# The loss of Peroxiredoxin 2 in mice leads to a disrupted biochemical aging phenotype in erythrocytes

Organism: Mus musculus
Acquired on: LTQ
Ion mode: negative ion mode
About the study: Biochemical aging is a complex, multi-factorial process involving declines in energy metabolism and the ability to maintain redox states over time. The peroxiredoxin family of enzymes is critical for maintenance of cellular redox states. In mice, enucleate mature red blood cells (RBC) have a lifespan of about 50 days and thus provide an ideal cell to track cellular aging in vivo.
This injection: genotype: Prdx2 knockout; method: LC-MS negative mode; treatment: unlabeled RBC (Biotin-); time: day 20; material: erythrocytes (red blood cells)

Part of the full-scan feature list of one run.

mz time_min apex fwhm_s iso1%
317.2 5.17 1.9e5 1 -
367.3 5.17 7.4e4 2 24
726.3 5.17 3.0e4 3 41
266.4 5.17 1.6e4 2 -
378.5 5.17 1.6e4 3 39
290.2 5.18 2.7e4 2 -
463.7 5.20 2.7e4 3 24
402.2 5.20 2.6e4 2 -
241.2 5.20 2.9e4 3 -
222.4 5.21 2.5e4 2 -
229.1 5.21 1.9e4 4 -
199.2 5.22 4.6e5 2 13
381.3 5.22 2.8e5 3 25
770.2 5.22 1.5e4 2 36
330.6 5.22 3.2e4 4 -
367.3 5.22 2.4e4 2 -
646.1 5.24 1.2e5 2 41
632.1 5.24 2.6e4 2 37
322.4 5.24 1.5e4 2 -
269.3 5.25 3.9e4 2 -
412.3 5.25 3.7e4 3 -
760.4 5.25 1.8e4 2 60
456.6 5.25 9.9e5 2 19
412.9 5.25 1.9e5 2 22
474.5 5.25 6.1e4 2 39
473.3 5.25 4.4e4 3 -
395.3 5.25 4.1e4 3 34
444.4 5.25 3.7e4 2 -
488.3 5.25 2.6e4 3 -
487.4 5.25 2.5e4 2 -
453.4 5.25 1.8e4 2 -
265.2 5.26 2.6e4 2 -
397.3 5.26 1.9e4 3 -
326.4 5.26 1.8e4 2 -
792.0 5.26 1.7e4 3 41
297.3 5.27 5.9e4 3 27
250.4 5.27 3.0e4 2 -
296.4 5.27 2.5e4 2 -
358.8 5.27 2.3e4 3 -
357.0 5.27 1.8e4 3 -
225.2 5.28 5.0e4 2 -
106.0 5.28 3.9e4 5 -
295.3 5.28 2.1e4 5 -
339.3 5.28 1.8e4 3 -
238.4 5.28 1.8e4 2 -
439.4 5.28 1.6e4 3 -
526.3 5.28 1.7e4 3 -
213.2 5.29 4.2e7 2 14
426.9 5.29 4.2e6 1 24
258.9 5.29 2.9e5 2 19
273.2 5.29 4.5e4 2 -
449.3 5.29 3.0e4 2 -
497.5 5.29 2.9e4 4 -
764.5 5.29 2.8e4 2 -
274.1 5.29 2.6e4 2 -
272.3 5.29 2.3e4 2 -
532.4 5.29 2.0e4 3 -
328.3 5.29 1.8e4 3 -
366.2 5.29 1.8e4 2 -
580.6 5.29 1.7e4 4 -
270.4 5.29 1.7e4 2 -
440.5 5.30 2.9e4 2 23
530.4 5.30 2.1e4 3 -
549.6 5.30 2.0e4 1 -
468.5 5.30 1.8e4 2 -
299.3 5.30 1.3e5 2 -
338.9 5.30 8.8e4 2 22
310.6 5.30 5.7e4 3 -
371.2 5.30 1.5e4 1 -
413.1 5.30 1.4e4 4 -
399.1 5.31 3.7e4 2 -
359.2 5.31 2.6e4 2 -
460.4 5.31 2.3e4 2 -
333.4 5.31 1.9e4 4 -
278.3 5.31 1.9e4 2 -
267.2 5.31 1.6e4 2 -
398.5 5.31 1.6e4 2 -
385.2 5.32 8.0e4 1 22
409.3 5.32 6.5e4 2 24
175.1 5.32 2.0e4 3 -
311.3 5.32 1.4e5 2 21
372.7 5.32 5.4e4 2 19
241.3 5.32 2.6e4 4 -
233.2 5.32 2.5e4 2 -
324.3 5.33 2.0e4 2 -
383.3 5.33 1.6e4 5 -
239.3 5.34 3.8e4 2 26
423.4 5.34 1.5e4 4 -
506.1 5.34 4.4e4 3 -
321.4 5.34 3.7e4 2 20
421.3 5.34 3.4e4 2 -
313.3 5.34 2.9e4 4 -
316.3 5.34 2.5e4 2 -
467.4 5.34 2.0e4 3 -
375.2 5.34 1.7e4 2 -
254.4 5.35 2.0e7 2 14
253.5 5.35 6.1e6 2 -
252.6 5.35 1.5e6 2 -
509.3 5.35 1.3e6 2 27
508.3 5.35 9.4e5 2 -
507.4 5.35 4.0e5 2 -
251.6 5.35 3.1e5 2 -
300.2 5.35 1.2e5 2 -
468.2 5.35 6.6e4 2 19
299.3 5.35 5.6e4 2 -
250.5 5.35 5.4e4 2 -
315.2 5.35 3.8e4 2 -
505.5 5.35 3.5e4 2 -
314.3 5.35 2.4e4 2 -
459.5 5.35 1.6e4 2 -
501.4 5.35 1.4e4 2 -
482.1 5.36 1.1e5 2 27
291.3 5.36 8.0e4 3 -
481.2 5.36 6.7e4 2 -
506.8 5.36 4.8e4 3 -
249.4 5.36 3.3e4 2 -
292.3 5.36 2.7e4 2 -
352.4 5.36 2.2e4 2 -
354.9 5.36 1.4e4 3 -
227.3 5.36 1.9e6 2 15
497.4 5.36 2.0e4 2 25
440.4 5.36 1.4e4 2 -
873.4 5.37 1.4e4 3 -
301.3 5.37 2.0e5 2 20
277.2 5.37 8.8e4 2 22
325.2 5.38 2.0e5 2 21
386.8 5.38 6.7e4 2 13
409.1 5.38 1.6e4 4 -
568.2 5.39 7.2e4 2 30
293.2 5.39 3.3e4 2 23
544.2 5.39 2.0e5 1 27
453.4 5.39 3.2e4 1 31
106.0 5.39 2.9e4 3 -
619.3 5.40 6.0e4 2 36
489.3 5.40 1.9e4 1 -
243.3 5.40 1.8e4 3 -
555.4 5.40 1.7e4 2 44
520.4 5.40 1.7e4 1 36
366.9 5.41 3.4e4 2 -
271.4 5.41 3.0e4 3 23
531.2 5.41 2.7e4 2 32
259.0 5.41 2.5e4 3 -
429.3 5.41 2.1e4 2 -
389.2 5.41 1.5e4 3 -
417.4 5.41 1.5e4 3 -
270.5 5.41 5.7e4 2 -
343.2 5.42 5.2e4 2 -
570.3 5.42 2.3e4 2 45
398.4 5.42 1.5e4 8 -
241.3 5.42 7.0e5 3 18
481.3 5.42 5.1e5 2 32
327.2 5.42 4.3e5 2 25
499.3 5.42 1.8e4 1 -
282.6 5.42 1.7e4 2 -
303.3 5.43 1.9e6 1 22
606.8 5.43 4.6e4 1 -
400.5 5.43 2.5e4 3 -
409.4 5.43 2.0e4 6 -
608.5 5.43 1.4e4 4 -
279.3 5.44 1.8e6 1 18
339.2 5.44 1.0e5 2 31
582.5 5.44 3.8e4 3 48
394.3 5.44 2.7e4 2 37
348.5 5.44 2.6e4 2 -
439.3 5.44 2.2e4 2 -
558.4 5.44 1.8e4 3 -
367.3 5.44 1.7e4 5 -
447.5 5.44 2.3e4 13 -
105.3 5.44 1.6e4 9 -
267.3 5.46 1.1e5 2 20
289.1 5.46 3.8e4 2 -
764.5 5.46 2.5e4 7 59
834.5 5.46 1.9e4 4 -
380.3 5.46 1.6e4 3 -
329.3 5.46 1.9e5 2 31
509.3 5.46 4.5e4 2 -
291.1 5.46 1.8e4 2 -
221.2 5.47 5.0e4 2 16
380.9 5.47 2.4e4 1 -
398.9 5.47 1.4e4 3 -
286.5 5.47 1.0e6 1 15
489.3 5.47 3.6e5 1 35
285.5 5.47 2.8e5 1 -
346.4 5.47 6.5e4 16 38
284.4 5.47 4.9e4 1 -
229.2 5.47 3.8e4 2 -
381.3 5.47 1.9e4 6 -
305.3 5.48 3.0e5 1 21
522.2 5.48 3.5e4 2 -
597.6 5.48 1.9e4 3 45
762.6 5.48 1.7e4 3 -
542.2 5.48 1.5e4 3 -
560.6 5.49 3.2e4 2 -
300.4 5.49 3.1e4 3 -
402.4 5.49 2.4e4 3 -
353.3 5.49 1.7e4 7 -
584.0 5.49 1.6e4 2 -
572.3 5.49 1.4e4 3 55
255.3 5.49 9.7e6 2 17
473.4 5.49 1.9e6 2 30
